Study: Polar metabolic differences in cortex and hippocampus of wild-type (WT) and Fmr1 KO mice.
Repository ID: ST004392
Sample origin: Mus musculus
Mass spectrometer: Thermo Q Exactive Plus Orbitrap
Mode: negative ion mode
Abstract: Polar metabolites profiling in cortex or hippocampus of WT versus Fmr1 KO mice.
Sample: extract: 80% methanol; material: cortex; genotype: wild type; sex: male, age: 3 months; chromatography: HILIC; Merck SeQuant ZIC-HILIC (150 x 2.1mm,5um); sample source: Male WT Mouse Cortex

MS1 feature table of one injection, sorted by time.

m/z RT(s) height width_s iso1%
313.239 107 3.8e4 22 -
283.192 107 3.8e4 18 -
167.057 107 3.4e4 6 -
223.110 107 3.1e4 9 -
351.218 107 1.8e5 12 -
435.252 107 5.3e4 27 -
209.154 108 3.0e5 10 -
213.149 108 1.1e5 14 -
333.207 108 9.0e4 12 -
169.123 108 8.9e4 13 -
195.138 108 7.3e4 14 -
233.118 108 6.3e4 10 -
167.107 108 5.8e4 10 -
187.133 108 5.5e4 14 -
154.063 108 5.2e4 10 -
81.338 108 5.2e4 10 -
582.342 108 5.1e4 30 -
81.301 108 4.3e4 7 -
741.375 108 4.3e4 6 -
270.143 108 3.8e4 12 -
236.078 109 7.2e4 9 -
315.197 109 7.1e4 12 22
131.035 110 2.9e5 7 -
134.035 110 2.9e5 7 -
171.067 110 2.9e5 7 -
148.051 110 2.9e5 7 -
120.056 110 2.7e5 9 -
105.045 110 2.6e5 7 -
121.051 110 2.6e5 9 -
130.040 110 2.4e5 7 -
92.024 110 2.4e5 7 -
118.040 110 2.3e5 7 -
721.681 110 2.0e5 17 141
133.051 110 2.0e5 7 -
163.062 110 2.0e5 7 -
186.078 110 1.9e5 7 -
136.051 110 1.9e5 7 -
123.055 110 1.8e5 9 -
150.066 110 1.7e5 7 -
80.300 110 1.7e5 12 -
147.067 110 1.6e5 6 -
80.263 110 1.6e5 7 -
107.024 110 1.6e5 6 -
162.066 110 1.4e5 6 -
409.236 110 1.4e5 22 -
175.062 110 1.3e5 7 -
173.082 110 1.2e5 14 -
80.337 110 1.1e5 7 -
198.078 110 1.0e5 6 -
177.077 110 1.0e5 6 -
108.019 110 8.9e4 10 -
188.111 110 8.9e4 10 -
187.062 110 8.7e4 6 -
151.050 110 7.0e4 6 -
225.089 110 6.8e4 3 -
225.149 110 6.4e4 14 -
80.374 110 6.2e4 7 -
849.608 110 5.4e4 10 -
213.078 110 4.8e4 13 -
75.007 110 4.5e4 14 -
352.221 110 4.3e4 13 -
255.101 110 3.9e4 7 -
225.113 110 3.7e4 17 -
248.973 110 3.5e4 6 -
311.655 110 3.1e4 3 -
230.105 110 3.0e4 4 -
518.299 110 4.2e4 13 31
249.113 111 7.3e4 9 14
191.107 111 4.3e4 6 -
116.927 111 4.3e4 19 -
165.091 111 3.3e4 10 -
329.234 111 3.1e4 19 -
165.040 113 2.3e5 17 -
406.148 113 1.9e5 10 20
155.107 113 8.2e4 17 -
113.060 113 7.9e4 19 -
99.044 113 6.7e4 16 -
199.133 113 5.7e4 16 -
169.086 113 4.8e4 9 -
929.473 113 3.8e4 7 -
257.139 113 3.6e4 13 -
155.070 114 1.1e5 14 -
512.655 114 1.0e5 16 -
153.091 114 6.9e4 16 -
241.108 114 6.6e4 13 -
349.003 114 5.8e4 12 -
215.165 114 4.8e4 12 -
918.388 114 4.5e4 6 -
792.599 114 4.3e4 7 -
826.679 114 4.0e4 6 -
183.102 114 3.8e4 13 -
798.648 114 3.3e4 7 -
301.158 116 2.3e5 10 17
353.234 116 1.2e5 11 26
137.060 116 5.3e4 22 -
288.091 116 5.1e4 9 -
173.117 116 4.8e4 13 -
273.135 116 4.4e4 13 -
229.144 116 4.0e4 17 -
241.144 116 3.3e4 27 -
